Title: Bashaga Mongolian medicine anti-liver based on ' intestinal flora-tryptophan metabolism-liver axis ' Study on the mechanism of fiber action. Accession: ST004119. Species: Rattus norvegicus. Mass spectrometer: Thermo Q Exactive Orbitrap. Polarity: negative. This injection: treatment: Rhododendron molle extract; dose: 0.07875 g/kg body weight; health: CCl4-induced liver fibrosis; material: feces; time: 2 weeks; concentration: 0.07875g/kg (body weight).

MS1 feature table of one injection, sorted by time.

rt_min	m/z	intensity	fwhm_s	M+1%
1.20	590.9010	1.1e5	8	-
1.20	294.8928	1.1e5	17	-
1.20	361.8915	1.0e5	8	-
1.20	332.9380	9.3e4	8	-
1.24	150.9458	2.2e5	15	-
1.24	276.9138	1.9e5	15	-
1.24	231.9159	8.1e4	15	-
1.24	156.9074	7.9e4	15	-
1.24	264.9630	4.8e4	17	-
1.27	340.9461	5.3e5	6	-
1.27	173.9253	4.4e5	13	-
1.27	100.9323	3.9e5	17	-
1.27	148.9487	3.8e5	9	-
1.27	470.9043	3.8e5	11	-
1.27	373.0589	3.6e5	6	-
1.27	129.9352	3.6e5	8	-
1.27	356.9232	3.6e5	13	-
1.27	116.9197	3.3e5	21	-
1.27	123.9008	2.7e5	11	-
1.27	426.9317	2.1e5	11	-
1.27	457.8740	2.1e5	13	-
1.27	119.9063	1.5e5	21	-
1.27	113.9250	1.4e5	21	-
1.27	162.9817	1.3e5	13	-
1.27	117.9178	1.0e5	15	-
1.27	178.9481	9.2e4	17	-
1.27	186.9727	8.1e4	17	-
1.27	245.0627	7.6e4	6	-
1.27	133.9224	6.3e4	15	-
1.31	134.9868	5.2e5	9	-
1.31	411.8795	4.9e5	6	-
1.31	248.9602	4.6e5	6	-
1.31	492.8954	4.0e5	13	-
1.31	327.9173	3.7e5	6	-
1.31	427.8541	3.6e5	6	-
1.31	442.8795	3.4e5	9	-
1.31	395.9048	3.3e5	6	-
1.31	343.8922	3.2e5	6	-
1.31	244.9374	3.1e5	6	-
1.31	462.8769	3.0e5	6	-
1.31	311.9436	2.8e5	6	-
1.31	327.0659	2.5e5	6	-
1.31	456.8588	2.5e5	6	-
1.31	296.9506	2.5e5	6	-
1.31	328.8977	1.9e5	11	-
1.31	259.9296	1.7e5	6	-
1.31	216.9366	1.5e5	6	-
1.31	379.9309	1.4e5	6	-
1.31	622.8516	1.1e5	13	-
1.31	145.0972	1.1e5	11	-
1.31	336.8520	1.0e5	6	-
1.31	232.9223	9.1e4	13	-
1.31	291.0287	8.5e4	9	-
1.31	359.8684	8.2e4	9	-
1.31	118.9650	6.4e4	17	-
1.31	358.9207	5.9e4	8	-
1.31	161.9785	5.4e4	13	-
1.31	233.9303	4.8e4	9	-
1.31	517.8326	4.6e4	15	-
1.34	190.9277	5.0e5	13	-
1.34	180.9722	4.6e5	9	-
1.34	258.9167	2.5e5	9	-
1.34	365.8855	1.6e5	11	-
1.34	192.9281	8.0e4	9	-
1.34	200.9646	7.7e4	11	-
1.34	204.9564	7.7e4	11	-
1.34	265.9504	6.6e4	9	-
1.34	254.9054	4.0e4	7	-
1.38	154.0612	1.8e5	13	-
1.38	173.1035	1.1e5	7	-
1.38	207.9181	9.9e4	21	-
1.38	209.1402	8.2e4	9	-
1.38	307.8562	4.5e4	11	-
1.41	162.9390	2.6e5	11	-
1.41	239.9029	1.6e5	6	-
1.41	183.9125	1.4e5	6	-
1.41	210.9492	5.9e4	6	-
1.41	163.9279	4.4e4	11	-
1.45	260.0346	4.3e5	11	-
1.45	132.0291	3.7e5	11	-
1.45	289.1405	3.6e5	13	13
1.45	214.0480	3.6e5	11	-
1.45	124.0062	3.4e5	13	-
1.45	119.9458	2.4e5	9	-
1.45	135.8937	2.2e5	36	-
1.45	355.1181	1.8e5	13	-
1.45	145.0608	1.7e5	11	-
1.45	180.8988	1.3e5	21	-
1.45	181.8967	1.1e5	9	-
1.45	181.9166	1.0e5	21	-
1.45	229.8738	1.0e5	15	-
1.45	228.9595	9.6e4	11	-
1.45	390.1519	8.9e4	13	-
1.45	121.9429	8.9e4	13	-
1.45	166.9234	6.6e4	19	-
1.45	307.1512	6.6e4	13	-
1.45	325.1075	6.1e4	9	-
1.45	174.8863	5.6e4	9	-
1.45	321.0872	5.3e4	17	-
1.45	274.1410	3.2e4	15	-
1.49	118.0497	3.1e5	13	-
1.49	241.0116	3.0e5	13	-
1.49	273.0382	2.3e5	13	10
1.49	204.0038	2.3e5	8	-
1.49	209.8332	2.1e5	15	-
1.49	317.1466	1.9e5	13	-
1.49	306.9989	1.8e5	13	-
1.49	203.9913	1.4e5	8	-
1.49	154.8974	1.2e5	8	-
1.49	128.8768	7.5e4	13	-
1.49	227.1145	7.2e4	11	-
1.49	214.0202	6.0e4	11	-
1.49	253.8267	5.3e4	11	-
1.49	166.9323	5.3e4	11	-
1.49	334.1257	2.7e4	13	-
1.52	272.9077	2.1e5	6	-
1.52	270.9108	2.0e5	11	-
1.52	219.9690	1.9e5	8	-
1.52	193.0347	1.7e5	13	-
1.52	161.8488	1.6e5	13	-
1.52	179.8410	1.6e5	13	-
1.52	177.8439	1.6e5	13	-
1.52	102.0547	1.4e5	8	-
1.52	231.0230	1.2e5	13	-
1.52	183.9698	1.2e5	11	-
1.52	236.0344	1.1e5	11	-
1.52	156.8944	1.0e5	13	-
1.52	234.9337	8.9e4	8	-
1.52	206.0010	7.2e4	8	-
1.52	265.9949	6.3e4	8	-
1.52	168.0325	5.4e4	11	-
1.52	315.9799	5.3e4	11	-
1.52	157.0608	5.1e4	13	-
1.52	157.4855	4.6e4	11	-
1.52	279.7671	2.7e4	8	-
1.56	207.8361	5.1e5	13	-
1.56	235.9416	5.0e5	11	-
1.56	245.0430	4.9e5	11	-
1.56	219.8449	4.6e5	15	-
1.56	196.8106	3.8e5	11	-
1.56	125.8720	3.6e5	15	-
1.56	267.9442	3.5e5	11	-
1.56	225.0070	3.3e5	19	-
1.56	243.0177	2.9e5	8	-
1.56	259.8161	2.6e5	13	-
1.56	270.9588	2.6e5	11	-
1.56	213.0069	2.5e5	13	-
1.56	162.0762	2.3e5	8	-
1.56	315.0142	2.3e5	8	-
1.56	157.8619	2.1e5	15	-
1.56	245.9707	2.1e5	13	-
1.56	164.9263	1.9e5	21	-
1.56	168.0268	1.8e5	11	-
1.56	259.9992	1.8e5	11	-
1.56	163.8459	1.7e5	13	-
1.56	229.9979	1.5e5	13	-
1.56	232.0466	1.5e5	8	-
1.56	182.9961	1.5e5	11	-
1.56	246.9882	1.5e5	13	-
1.56	225.0611	1.5e5	13	-
1.56	158.8456	1.4e5	11	-
1.56	241.7929	1.4e5	13	-
1.56	469.0514	1.3e5	11	-
1.56	237.9385	1.3e5	8	-
1.56	307.9150	1.2e5	13	-
1.56	188.0014	1.2e5	8	-
1.56	256.0495	1.2e5	11	-
1.56	313.9499	1.2e5	11	-
1.56	273.1457	1.2e5	13	-
1.56	143.0339	1.2e5	19	-
1.56	278.9812	1.2e5	6	-
1.56	243.7901	1.2e5	8	-
1.56	381.1085	1.1e5	15	-
1.56	241.7575	1.0e5	8	-
1.56	212.0126	1.0e5	6	-
1.56	346.0104	1.0e5	8	-
1.56	446.1781	9.5e4	8	-
1.56	217.9305	9.3e4	11	-
1.56	288.9527	9.1e4	11	-
1.56	126.8798	8.9e4	13	-
1.56	185.0118	8.9e4	8	-
1.56	323.9784	8.7e4	13	-
1.56	259.0657	8.4e4	8	-
1.56	463.2051	8.2e4	8	-
1.56	164.0377	8.2e4	8	-
1.56	343.1241	8.1e4	11	-
1.56	170.8699	8.0e4	24	-
1.56	196.0279	7.6e4	15	-
1.56	301.9263	7.4e4	11	-
1.56	182.0121	7.3e4	11	-
1.56	243.0620	7.1e4	8	-
1.56	180.0328	6.9e4	11	-
1.56	258.9785	6.5e4	11	-
1.56	181.0709	6.4e4	15	-
1.56	243.9357	6.4e4	8	-
1.56	240.0182	6.4e4	17	-
1.56	231.0105	6.3e4	8	-
1.56	129.8660	6.3e4	11	-
1.56	321.9628	6.1e4	11	-
1.56	317.0563	6.0e4	11	-
